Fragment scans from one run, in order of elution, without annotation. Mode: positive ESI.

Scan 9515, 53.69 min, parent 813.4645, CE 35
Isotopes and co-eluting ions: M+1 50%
mz,intensity
421.4060,45
439.3478,36
457.2898,84
579.4610,11
597.3257,31
615.3770,100
633.1693,10
747.5645,9
776.7783,7
790.4976,5

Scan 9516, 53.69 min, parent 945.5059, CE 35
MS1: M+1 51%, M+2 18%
mz,intensity
421.4780,52
439.9089,71
554.6870,37
597.3442,45
598.1489,82
598.7747,56
615.5739,75
616.2867,100
841.0189,57
844.3988,75

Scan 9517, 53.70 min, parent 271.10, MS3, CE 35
mz,intensity
145.0345,8
148.9857,29
152.9082,58
186.9007,8
197.1149,5
215.1106,100
225.1475,10
227.0761,5
243.1203,44
253.1106,33

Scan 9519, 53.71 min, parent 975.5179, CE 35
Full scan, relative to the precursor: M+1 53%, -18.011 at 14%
mz,intensity
374.0214,35
439.2050,18
519.5806,18
615.3895,27
911.3705,31
928.4819,59
938.5900,47
950.7675,100
956.2822,50
957.4812,30

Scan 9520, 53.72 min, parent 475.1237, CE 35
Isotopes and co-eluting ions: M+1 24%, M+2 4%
mz,intensity
271.0709,100

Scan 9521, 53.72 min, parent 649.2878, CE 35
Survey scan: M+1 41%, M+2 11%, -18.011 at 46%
mz,intensity
526.1774,9
573.2260,4
599.2651,9
605.1451,12
605.7529,2
617.2180,32
631.2319,100
632.3897,3

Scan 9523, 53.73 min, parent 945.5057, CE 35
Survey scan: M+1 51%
mz,intensity
393.1258,38
421.9699,54
439.3837,75
440.4008,57
457.9208,24
589.1621,42
597.1174,31
598.4290,29
616.2028,100
843.4134,31

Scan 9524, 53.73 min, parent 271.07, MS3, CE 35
mz,intensity
144.9553,8
148.9070,28
152.9029,53
159.0217,15
197.0326,4
215.0573,100
225.0421,8
229.1824,4
243.1053,55
253.1578,21

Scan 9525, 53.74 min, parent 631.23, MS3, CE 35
mz,intensity
599.3215,100

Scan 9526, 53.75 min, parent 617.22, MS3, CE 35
mz,intensity
337.3526,3
410.1523,3
460.2606,6
475.1951,5
476.3098,13
494.2750,15
555.3506,5
573.4985,8
588.3422,3
599.3453,100

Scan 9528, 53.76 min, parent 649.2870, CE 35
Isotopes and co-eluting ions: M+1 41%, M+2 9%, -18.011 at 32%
mz,intensity
526.2880,3
599.3975,12
605.3692,5
617.1127,14
631.1904,100

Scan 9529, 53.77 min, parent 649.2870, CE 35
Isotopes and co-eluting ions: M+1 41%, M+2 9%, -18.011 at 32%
mz,intensity
527.2859,4
600.2121,12
606.3488,7
618.2836,17
632.2003,100

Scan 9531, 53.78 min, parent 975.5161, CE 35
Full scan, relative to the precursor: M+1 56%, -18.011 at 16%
mz,intensity
440.4497,25
579.6387,36
615.4900,35
633.0552,26
804.2036,17
814.3833,31
892.9706,72
919.2902,59
939.7231,100
958.1426,26

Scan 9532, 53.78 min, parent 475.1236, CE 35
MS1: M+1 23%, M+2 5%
mz,intensity
271.0600,100

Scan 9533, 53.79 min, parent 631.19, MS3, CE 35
mz,intensity
303.3843,2
599.2534,100

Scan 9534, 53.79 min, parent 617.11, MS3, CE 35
mz,intensity
177.3737,9
389.2640,8
452.2965,12
475.0549,14
476.1340,24
478.0826,10
494.4625,10
572.0692,32
598.5173,46
599.3707,100

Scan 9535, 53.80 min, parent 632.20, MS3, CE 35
mz,intensity
304.3955,2
599.4818,7
600.3522,100

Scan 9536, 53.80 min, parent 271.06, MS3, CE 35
mz,intensity
145.4150,4
148.8858,38
152.9843,55
159.0183,5
187.0043,6
215.1406,100
225.1134,23
229.1905,6
243.1005,69
253.0444,39

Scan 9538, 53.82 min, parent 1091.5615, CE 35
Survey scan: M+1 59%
mz,intensity
572.5170,38
733.3234,36
901.1470,100
937.5530,53

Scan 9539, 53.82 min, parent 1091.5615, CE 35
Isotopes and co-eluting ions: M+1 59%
mz,intensity
478.4080,100
576.5605,12

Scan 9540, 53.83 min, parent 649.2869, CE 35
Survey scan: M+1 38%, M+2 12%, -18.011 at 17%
mz,intensity
599.3765,10
605.4533,2
616.3350,4
617.3077,7
631.1470,100

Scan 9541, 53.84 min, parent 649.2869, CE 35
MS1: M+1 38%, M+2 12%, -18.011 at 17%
mz,intensity
600.2336,17
606.3192,4
618.2818,13
632.2005,100

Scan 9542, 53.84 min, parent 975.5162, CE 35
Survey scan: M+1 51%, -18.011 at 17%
mz,intensity
393.7481,43
457.0955,51
598.4172,33
616.2617,25
652.2375,21
690.4551,21
751.2148,22
814.2320,20
932.1603,99
958.6141,100

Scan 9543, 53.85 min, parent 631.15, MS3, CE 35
mz,intensity
303.2975,2
599.2650,100

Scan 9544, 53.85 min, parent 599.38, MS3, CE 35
mz,intensity
285.2891,10
297.2460,14
303.2256,8
329.2011,5
430.3482,6
474.3740,36
475.3015,20
478.3610,5
557.2902,8
581.3563,100

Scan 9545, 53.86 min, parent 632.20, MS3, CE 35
mz,intensity
600.3151,100

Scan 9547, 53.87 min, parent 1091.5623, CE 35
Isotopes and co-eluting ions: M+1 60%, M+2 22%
mz,intensity
441.3850,25
564.5276,23
822.8342,51
926.6504,100
1008.0168,19
1065.4485,64

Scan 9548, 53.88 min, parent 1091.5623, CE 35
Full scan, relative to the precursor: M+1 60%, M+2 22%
mz,intensity
421.3692,12
512.2304,8
581.2633,11
918.3867,11
1012.7253,58
1039.5577,18
1047.0474,44
1047.8872,100
1075.0052,56

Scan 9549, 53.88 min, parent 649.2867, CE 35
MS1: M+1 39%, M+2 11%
mz,intensity
600.2602,18
617.4470,4
618.3483,7
632.1503,100

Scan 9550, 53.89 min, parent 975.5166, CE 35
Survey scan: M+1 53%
mz,intensity
456.2000,72
457.1526,84
598.5127,100
605.5715,69
615.8184,100
649.4909,52
732.5243,62
813.5701,49
825.7722,49
951.2273,72

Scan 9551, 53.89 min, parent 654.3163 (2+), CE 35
mz,intensity
527.6500,20
530.3557,25
553.6015,21
578.8915,31
588.3014,23
622.2012,100
623.5733,20
636.2529,72
637.5970,20
916.4169,36

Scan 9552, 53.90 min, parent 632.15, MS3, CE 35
mz,intensity
600.2778,100

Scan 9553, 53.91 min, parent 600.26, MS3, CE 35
mz,intensity
297.0828,25
298.1206,25
303.1450,43
314.1643,34
458.9774,22
474.2486,49
475.5185,47
476.3613,18
558.3246,16
582.4225,100

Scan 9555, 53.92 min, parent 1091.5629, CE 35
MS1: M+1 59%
mz,intensity
340.2140,38
362.8160,38
529.8786,100
540.4277,42
624.4991,44
748.5326,74

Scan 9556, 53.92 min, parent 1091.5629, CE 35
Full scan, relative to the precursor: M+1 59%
mz,intensity
1075.6411,100

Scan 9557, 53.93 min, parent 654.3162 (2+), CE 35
mz,intensity
564.0184,36
574.6619,29
596.3904,48
621.6381,39
631.8474,49
636.4855,100
831.4145,57
1011.3320,39
1176.5168,40
1283.4908,39

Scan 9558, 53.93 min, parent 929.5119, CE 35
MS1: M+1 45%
mz,intensity
677.5920,40
808.5601,32
871.2048,35
911.0950,100

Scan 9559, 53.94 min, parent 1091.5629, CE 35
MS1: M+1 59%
mz,intensity
538.5198,23
701.6805,52
759.0237,41
768.1399,100
917.6134,27
939.7601,36
989.7679,11
1031.1128,26
1075.6475,56
1082.0132,41

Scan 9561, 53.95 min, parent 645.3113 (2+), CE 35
mz,intensity
305.1082,12
451.4235,13
469.6657,22
490.8588,13
533.9246,22
563.1182,24
572.0576,100
939.1245,10
958.7478,13
1085.2751,12

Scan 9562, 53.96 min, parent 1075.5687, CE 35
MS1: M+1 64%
mz,intensity
406.9095,21
793.9126,63
909.5182,100
1058.8375,10

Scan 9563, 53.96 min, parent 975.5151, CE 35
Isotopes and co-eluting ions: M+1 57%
mz,intensity
362.9460,17
423.3730,19
598.0381,15
616.3636,28
831.4662,17
854.4044,39
934.9529,32
940.9200,12
959.0611,100
961.1611,75

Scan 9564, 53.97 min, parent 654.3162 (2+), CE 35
mz,intensity
541.4408,39
561.0167,46
589.0954,33
603.4982,35
610.3347,32
621.2755,81
622.4345,100
628.7873,73
712.1151,43
1086.2214,56

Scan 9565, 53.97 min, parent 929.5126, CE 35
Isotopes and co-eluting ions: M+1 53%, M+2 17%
mz,intensity
439.2443,47
573.2208,73
615.9729,49
665.3999,100
738.3670,37
756.7886,37
757.8831,63
817.3259,60
843.5089,65
901.6898,44

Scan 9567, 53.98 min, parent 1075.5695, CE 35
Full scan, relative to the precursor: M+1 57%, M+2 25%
mz,intensity
850.5603,100
909.1256,42

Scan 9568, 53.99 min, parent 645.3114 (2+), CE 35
mz,intensity
184.4848,21
308.9731,36
445.4800,19
457.6848,25
470.0146,51
473.0355,84
572.2335,100
601.5225,32
776.5039,35
958.8312,68

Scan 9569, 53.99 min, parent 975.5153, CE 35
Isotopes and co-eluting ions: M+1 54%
mz,intensity
421.2726,96
457.5128,39
521.1357,24
617.3887,75
629.7408,46
689.5490,42
813.8543,97
815.3568,98
837.6281,36
959.2131,100

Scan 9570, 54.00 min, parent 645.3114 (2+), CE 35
mz,intensity
470.1107,22
481.9394,24
562.9253,15
565.1766,9
572.0838,100
805.1357,20
813.1904,10
938.9003,16
959.1104,17
981.1732,18

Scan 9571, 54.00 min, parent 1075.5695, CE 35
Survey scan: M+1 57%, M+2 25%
mz,intensity
793.1294,82
889.6090,50
1058.4426,100

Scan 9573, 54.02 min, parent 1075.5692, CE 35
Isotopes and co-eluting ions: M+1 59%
mz,intensity
474.5394,40
510.3423,13
722.3918,27
791.9569,100

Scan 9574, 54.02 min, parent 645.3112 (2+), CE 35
mz,intensity
468.2683,45
470.1309,31
562.5109,45
563.2055,44
572.1016,100
627.1701,47
805.1893,71
939.2260,86
959.1755,40
980.9385,86

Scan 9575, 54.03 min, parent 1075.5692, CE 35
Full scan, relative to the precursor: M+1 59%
mz,intensity
511.5180,6
907.0558,18
954.5554,35
1013.4341,100

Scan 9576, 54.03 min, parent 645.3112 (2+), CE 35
mz,intensity
469.8848,33
482.0772,46
490.8739,13
562.9357,16
572.0952,100
805.0453,18
813.2388,10
939.0818,16
959.1796,19
981.1658,31

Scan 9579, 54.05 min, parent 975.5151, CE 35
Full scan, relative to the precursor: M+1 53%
mz,intensity
439.0665,61
457.2071,100
615.2789,86
633.1573,51
665.4975,38
666.3436,45
813.1087,71
828.2879,38
950.7883,33
956.3583,41

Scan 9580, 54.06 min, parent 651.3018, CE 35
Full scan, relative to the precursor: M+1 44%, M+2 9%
mz,intensity
436.2579,7
480.1285,5
494.2335,6
575.3731,2
601.3712,4
619.2924,100
633.3558,3

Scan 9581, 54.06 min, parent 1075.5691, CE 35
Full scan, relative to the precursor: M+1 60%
mz,intensity
322.2354,100
1013.9368,89

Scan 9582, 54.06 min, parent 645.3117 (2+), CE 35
mz,intensity
204.8572,32
473.4172,31
483.0140,20
554.5673,35
563.1514,20
564.1115,30
572.1901,100
615.3096,20
805.1340,39
813.4609,22

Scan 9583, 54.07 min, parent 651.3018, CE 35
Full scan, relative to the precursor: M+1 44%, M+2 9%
mz,intensity
436.2208,4
437.3380,5
480.1234,3
481.2040,4
494.3705,5
495.3152,6
576.3214,2
602.3304,6
619.2595,23
620.3655,100

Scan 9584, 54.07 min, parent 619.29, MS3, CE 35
mz,intensity
337.2302,6
401.3063,15
436.2699,100
462.2378,20
476.3428,5
480.1674,9
494.2556,5
575.4763,10
583.3499,11
601.3229,47

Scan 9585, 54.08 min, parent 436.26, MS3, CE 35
mz,intensity
283.3425,4
294.2144,7
299.1453,3
311.2933,100
312.1876,89
313.4193,5
392.5462,9

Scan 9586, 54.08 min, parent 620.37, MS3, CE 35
mz,intensity
401.4434,12
402.1671,15
436.3748,40
437.3774,100
463.3153,19
481.1246,10
495.2532,8
576.3397,17
584.2276,16
602.3275,78

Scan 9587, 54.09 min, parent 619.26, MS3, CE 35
mz,intensity
337.1639,30
339.0876,26
400.7902,30
401.4490,27
436.4801,20
451.4406,30
462.3011,27
480.2151,56
484.8481,19
601.4510,100

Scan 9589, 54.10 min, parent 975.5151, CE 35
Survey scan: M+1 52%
mz,intensity
351.0851,26
457.3001,27
615.2202,100
633.1414,36
666.2806,30
827.1755,26
923.7397,40
954.2830,46
960.1160,26
964.0034,29

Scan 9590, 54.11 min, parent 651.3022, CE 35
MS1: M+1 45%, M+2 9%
mz,intensity
436.2540,8
462.2982,2
480.1155,4
494.1996,7
575.2322,2
601.2444,6
619.3013,100

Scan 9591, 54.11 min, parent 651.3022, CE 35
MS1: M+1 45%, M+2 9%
mz,intensity
436.3000,4
437.2397,6
480.1240,2
481.1353,3
494.2767,5
495.2358,6
576.3012,2
602.3062,6
619.3288,37
620.2972,100

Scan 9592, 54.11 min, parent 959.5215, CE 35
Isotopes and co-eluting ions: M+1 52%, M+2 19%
mz,intensity
383.4340,27
599.6358,25
667.2039,27
676.3692,26
787.5056,80
797.4461,68
813.5327,49
819.4792,23
931.8546,100
946.6697,70

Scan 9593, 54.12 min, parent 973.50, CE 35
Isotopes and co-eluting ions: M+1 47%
mz,intensity
489.2335,16
607.1671,56
611.3244,41
664.8192,32
665.6942,33
775.3007,88
827.6501,18
851.9279,20
941.6406,18
957.8903,100

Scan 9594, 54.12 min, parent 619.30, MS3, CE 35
mz,intensity
337.1473,5
401.1710,20
436.2495,100
462.2064,27
476.3135,5
480.0645,8
494.2391,8
575.3132,11
583.3681,9
601.3475,53

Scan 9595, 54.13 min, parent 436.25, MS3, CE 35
mz,intensity
164.0383,2
225.2692,3
311.2027,83
312.1866,100

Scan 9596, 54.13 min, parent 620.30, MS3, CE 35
mz,intensity
401.3425,13
402.3112,10
436.3224,52
437.2894,100
463.2239,23
481.2557,9
576.3017,13
584.1823,16
601.3409,15
602.2488,61

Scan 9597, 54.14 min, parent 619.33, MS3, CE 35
mz,intensity
337.0822,13
401.2919,23
436.2753,100
462.2761,13
476.3213,9
480.1351,7
559.2486,5
575.3488,8
583.0732,6
601.3607,72

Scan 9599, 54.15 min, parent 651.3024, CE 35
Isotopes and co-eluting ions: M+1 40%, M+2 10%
mz,intensity
436.3091,7
462.2216,3
480.1907,5
494.2581,7
575.2999,2
601.2953,6
619.2816,100

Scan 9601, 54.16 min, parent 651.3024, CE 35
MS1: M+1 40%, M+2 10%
mz,intensity
436.2712,3
437.2783,7
463.1632,3
481.0500,4
494.2242,2
495.1959,7
576.2431,3
602.3448,7
619.5082,23
620.2998,100

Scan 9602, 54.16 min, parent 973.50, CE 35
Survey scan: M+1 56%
mz,intensity
369.2918,9
471.2919,55
565.6125,34
611.6226,36
665.5334,12
678.1966,13
702.5695,36
827.2049,100
906.8161,55
955.5088,19

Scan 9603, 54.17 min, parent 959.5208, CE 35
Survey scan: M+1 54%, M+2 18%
mz,intensity
306.9814,24
351.3016,13
439.3611,25
442.1909,23
560.6642,21
599.5989,36
622.1904,26
793.6180,20
906.7551,100
943.7525,32

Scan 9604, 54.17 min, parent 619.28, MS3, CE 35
mz,intensity
337.1309,5
401.2866,20
436.2581,100
462.2422,23
476.2729,5
480.0634,7
494.2985,9
575.2700,9
583.2883,12
601.3324,56

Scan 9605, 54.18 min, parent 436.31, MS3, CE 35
mz,intensity
311.1506,100
312.2473,88
418.2090,4

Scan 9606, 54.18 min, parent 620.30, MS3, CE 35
mz,intensity
401.1891,16
402.3057,14
436.2929,63
437.2728,100
462.2881,12
463.2176,16
576.3299,10
584.4329,12
601.2241,25
602.3544,62

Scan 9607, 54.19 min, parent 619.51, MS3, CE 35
mz,intensity
401.2442,17
436.2717,100
437.3360,8
462.2689,22
480.1530,10
494.2211,7
575.3670,9
583.3683,11
601.2251,46
602.2776,13

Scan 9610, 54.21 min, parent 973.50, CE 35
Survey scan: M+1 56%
mz,intensity
435.3176,45
471.1539,48
565.4819,23
647.3582,38
776.6480,80
827.1171,73
908.4002,32
940.0778,100
941.3084,30
956.0671,43

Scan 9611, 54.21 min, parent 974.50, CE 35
mz,intensity
320.9362,17
402.3588,22
665.5648,21
827.2876,21
843.7040,41
897.4658,16
915.9968,100
921.2971,38
933.6879,52
953.7923,57

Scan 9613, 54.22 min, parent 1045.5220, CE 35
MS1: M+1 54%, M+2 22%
mz,intensity
791.0477,88
800.3563,33
899.4187,100
948.7665,91
1021.5601,37

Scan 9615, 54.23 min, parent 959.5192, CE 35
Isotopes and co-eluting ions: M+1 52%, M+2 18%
mz,intensity
355.9369,10
419.0594,42
511.8385,31
583.3762,100
602.9724,20
673.2652,25
778.4575,16
924.2711,70
928.7914,36
942.4721,99

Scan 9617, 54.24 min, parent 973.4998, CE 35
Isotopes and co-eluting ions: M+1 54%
mz,intensity
472.2449,78
665.5026,37
666.4802,40
730.0579,80
779.3065,31
801.2822,100
922.2554,53
957.0450,29
959.2344,28
967.9646,49

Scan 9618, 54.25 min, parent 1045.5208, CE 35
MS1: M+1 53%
mz,intensity
545.5786,32
569.2570,25
899.7668,11
986.9526,100
1027.6316,15

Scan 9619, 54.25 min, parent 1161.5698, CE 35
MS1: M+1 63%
mz,intensity
369.0820,20
614.4005,16
696.5145,8
1030.4033,22
1032.5640,8
1062.4856,100
1125.7441,12

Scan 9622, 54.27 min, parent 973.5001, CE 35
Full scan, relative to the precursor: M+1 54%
mz,intensity
275.8784,49
680.6086,41
802.1420,100
915.4157,26

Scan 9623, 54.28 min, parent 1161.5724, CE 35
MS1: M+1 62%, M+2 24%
mz,intensity
545.6003,34
722.7944,70
728.5615,100
1045.8585,67

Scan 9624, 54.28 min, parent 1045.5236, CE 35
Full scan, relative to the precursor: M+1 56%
mz,intensity
535.1365,33
701.6398,30
818.6554,20
913.1132,50
997.6536,100

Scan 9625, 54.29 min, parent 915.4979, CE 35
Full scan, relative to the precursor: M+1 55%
mz,intensity
609.9161,22
814.4939,100
820.4936,28
872.0108,46
896.9367,78

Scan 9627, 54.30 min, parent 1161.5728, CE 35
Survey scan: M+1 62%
mz,intensity
794.3795,100
947.6576,65
1006.8687,31
1028.7263,53
1112.5848,98
1144.6848,79

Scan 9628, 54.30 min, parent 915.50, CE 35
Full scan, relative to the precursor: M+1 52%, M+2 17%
mz,intensity
254.0519,16
631.3625,100
645.7497,22
679.9233,20
712.3875,27
783.0845,20
785.3026,35
792.4815,34
896.9567,46

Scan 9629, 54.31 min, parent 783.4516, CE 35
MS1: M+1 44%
mz,intensity
304.8339,11
457.3279,80
535.1702,20
615.4189,39
621.2440,23
633.0623,23
662.2764,22
723.9838,100
759.7276,23
765.0876,48

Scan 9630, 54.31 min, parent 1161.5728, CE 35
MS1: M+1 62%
mz,intensity
365.1670,43
385.9735,24
504.0809,10
878.6239,19
932.5865,29
995.7104,100
1026.6487,45
1049.0793,18
1139.2498,83

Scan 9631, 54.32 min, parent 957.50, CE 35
mz,intensity
410.2166,17
421.4474,37
519.2496,64
693.3334,29
757.3922,29
776.0446,38
825.1060,100
897.1498,65
912.3455,47

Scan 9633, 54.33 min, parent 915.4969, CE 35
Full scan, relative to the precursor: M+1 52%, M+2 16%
mz,intensity
557.3267,60
649.4821,100
778.2099,52
855.4178,58
897.0307,60

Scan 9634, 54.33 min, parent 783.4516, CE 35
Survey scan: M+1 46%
mz,intensity
439.2979,31
455.8104,61
457.2073,100
547.8494,17
549.7769,68
602.9131,67
615.2433,18
632.5433,36
742.2446,70

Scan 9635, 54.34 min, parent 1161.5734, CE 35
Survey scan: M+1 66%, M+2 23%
mz,intensity
830.7112,58
838.7412,100
845.4370,51

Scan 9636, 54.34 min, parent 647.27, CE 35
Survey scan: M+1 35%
mz,intensity
285.1571,3
303.0955,7
345.1241,2
506.2357,2
512.2706,2
571.2192,7
615.2463,100
629.2604,8

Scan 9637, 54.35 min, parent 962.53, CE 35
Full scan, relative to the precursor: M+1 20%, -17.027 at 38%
mz,intensity
407.9348,47
490.4434,42
581.8738,33
640.5339,58
752.9359,39
816.0458,69
820.2210,100

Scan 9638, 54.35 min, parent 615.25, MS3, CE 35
mz,intensity
285.2404,3
303.1378,3
315.2020,5
448.4056,11
474.1887,62
570.8091,7
571.4431,94
579.2878,7
587.2994,32
597.3144,100

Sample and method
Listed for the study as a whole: food metagenome, blank sample
MS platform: LTQ-FT (Thermo Fisher Scientific)
Sample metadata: food: Tofu; organism: food metagenome
Data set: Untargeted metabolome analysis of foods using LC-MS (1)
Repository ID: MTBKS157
